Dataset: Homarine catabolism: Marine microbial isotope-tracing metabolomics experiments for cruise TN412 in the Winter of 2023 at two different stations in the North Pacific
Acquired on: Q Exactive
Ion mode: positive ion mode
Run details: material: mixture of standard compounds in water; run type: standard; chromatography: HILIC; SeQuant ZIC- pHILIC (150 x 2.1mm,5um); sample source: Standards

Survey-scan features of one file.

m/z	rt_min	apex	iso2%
91.055	0.04	1.6e6	-
95.050	0.04	1.4e6	-
89.060	0.04	5.3e5	-
139.112	0.04	3.6e5	-
158.027	0.05	9.4e6	4
141.001	0.05	2.8e6	5
77.039	0.05	1.0e6	-
97.029	0.05	7.8e5	-
121.065	0.05	4.1e5	-
105.045	0.07	3.6e5	-
109.102	0.07	3.1e5	-
60.045	0.08	2.0e6	-
85.040	0.08	4.9e5	-
231.116	0.10	4.3e6	5
74.061	0.10	2.1e6	-
84.056	0.10	1.9e6	-
124.087	0.10	1.4e6	-
99.056	0.10	6.7e5	-
61.040	0.10	5.6e5	-
84.045	0.10	4.3e5	-
112.087	0.10	4.2e5	-
111.092	0.12	6.3e6	-
88.076	0.12	4.3e6	-
149.024	0.12	1.6e6	-
70.066	0.12	6.2e5	-
130.087	0.12	5.9e5	-
132.102	0.12	5.7e5	-
112.076	0.12	5.5e5	-
114.092	0.12	5.1e5	-
447.348	0.12	4.7e5	-
100.113	0.12	4.6e5	-
98.097	0.12	4.1e5	-
85.077	0.12	4.0e5	-
86.061	0.12	3.6e5	-
116.107	0.12	3.6e5	-
391.285	0.12	3.4e5	-
99.092	0.12	3.1e5	-
101.108	0.12	3.1e5	-
87.092	0.12	2.9e5	-
74.097	0.13	4.4e6	-
